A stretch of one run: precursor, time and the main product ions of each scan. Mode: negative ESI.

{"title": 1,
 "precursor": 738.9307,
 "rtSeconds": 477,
 "ms2": [[738.9219,100],[403.0014,42],[414.8900,21],[494.8675,21],[392.9189,17],[526.9191,17],[424.9649,12],[426.0229,12],[323.0296,8],[640.9377,8],[720.9505,8],[158.9212,4],[402.9507,4],[414.9215,4],[494.8268,4],[526.8642,4],[526.8900,4],[640.9520,4]]}

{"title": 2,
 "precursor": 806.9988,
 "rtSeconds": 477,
 "ms2": [[402.9930,100],[482.9649,8],[403.9893,3],[807.0049,3]]}

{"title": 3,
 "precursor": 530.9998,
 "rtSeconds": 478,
 "ms2": [[176.9339,100],[96.9715,56],[158.9228,41],[208.9892,27],[306.9652,21],[411.0319,21],[78.9563,17],[134.0495,13],[210.9969,13],[272.0002,13],[312.9418,13],[410.9664,13],[426.0195,13],[512.9430,13],[148.9709,8],[190.9770,8],[301.0583,8],[306.9849,8]]}

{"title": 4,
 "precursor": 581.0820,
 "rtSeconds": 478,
 "ms2": [[271.0555,100],[253.0454,90],[290.9679,89],[581.0891,61],[563.0223,40],[96.9701,32],[259.0395,32],[289.0393,32],[303.0242,32],[305.0381,32],[323.0217,32],[338.9906,32],[402.9897,32],[405.0062,32],[225.0516,24],[243.0606,24],[259.0237,24],[287.0385,24]]}

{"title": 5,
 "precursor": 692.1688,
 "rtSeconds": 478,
 "ms2": [[387.0995,100],[385.0784,84],[402.9982,67],[433.1050,67],[389.0398,51],[401.1330,51],[435.1075,51],[467.0798,51],[563.1157,51],[612.2343,51],[304.0622,33],[306.0820,33],[335.0980,33],[383.1177,33],[391.0379,33],[419.0672,33],[435.1339,33],[612.2031,33]]}

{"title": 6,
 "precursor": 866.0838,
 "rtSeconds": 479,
 "ms2": [[822.1309,100],[408.0064,4],[426.0108,4],[766.1217,4],[823.1223,4],[823.1545,3],[848.0936,3]]}

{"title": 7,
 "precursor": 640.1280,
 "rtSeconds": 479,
 "ms2": [[622.0356,100],[306.0670,67],[542.0427,67],[553.0970,67],[611.0454,67],[253.0452,33],[261.1241,33],[290.9581,33],[305.0183,33],[312.9441,33],[318.8654,33],[338.0390,33],[338.9930,33],[379.9939,33],[382.0071,33],[402.9809,33],[491.1538,33],[540.0327,33]]}

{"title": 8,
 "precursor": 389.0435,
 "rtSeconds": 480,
 "ms2": [[78.9575,100],[96.9687,100],[290.9701,37],[389.0396,12],[128.0371,10],[138.9810,10],[155.0443,10],[109.0190,8],[183.0413,8],[185.0562,8],[192.9938,8],[74.0277,6],[111.0545,6],[123.0590,6],[128.0292,6],[139.0506,6],[150.9772,6],[153.0666,6]]}

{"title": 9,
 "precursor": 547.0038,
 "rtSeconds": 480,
 "ms2": [[503.0018,100],[384.9706,100],[402.9950,51],[78.9575,25],[200.9407,25],[272.9602,25],[305.0158,25],[323.0240,25],[258.9466,20],[96.9700,15],[176.9356,15],[412.9939,15],[444.0097,15],[158.9174,10],[210.9967,10],[222.9589,10],[224.9777,10],[300.0642,10]]}

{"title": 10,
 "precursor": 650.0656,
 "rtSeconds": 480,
 "ms2": [[650.0649,100],[323.0265,32],[326.0210,22],[384.9789,11],[402.9922,9],[78.9613,6],[134.0461,6],[211.0008,6],[305.0281,6],[328.0513,6],[632.0493,6],[96.9673,3],[176.9300,3],[176.9450,3],[290.9629,3],[304.9815,3],[308.0195,3],[312.9416,3]]}

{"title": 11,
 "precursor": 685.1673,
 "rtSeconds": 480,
 "ms2": [[402.9922,100],[424.9757,34],[565.1310,34],[587.0348,34],[650.0613,34],[226.0940,25],[304.0570,25],[306.0695,25],[338.0468,25],[338.9904,25],[360.9634,25],[272.0834,17],[323.0139,17],[323.0341,17],[384.0035,17],[403.0233,17],[426.0221,17],[667.1464,17]]}

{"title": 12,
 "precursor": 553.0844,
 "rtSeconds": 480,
 "ms2": [[253.0451,100],[271.0621,69],[196.0274,52],[435.1305,52],[78.9588,35],[215.0635,35],[249.0621,35],[323.0265,35],[435.1129,35],[128.0355,17],[181.0506,17],[209.0581,17],[231.0415,17],[241.0230,17],[249.0466,17],[253.0541,17],[290.9604,17],[293.9786,17]]}

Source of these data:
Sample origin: Homo sapiens
Mass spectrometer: ABI Sciex 6600 TripleTOF
Run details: strain: PLC/PRF/5 (PLC) hepatocellular carcinoma cell line; material: Cultured cells; genotype: wild type; chromatography: HILIC; ACQUITY UPLC BEH Amide (100 x 2.1mm,1.7um)
Data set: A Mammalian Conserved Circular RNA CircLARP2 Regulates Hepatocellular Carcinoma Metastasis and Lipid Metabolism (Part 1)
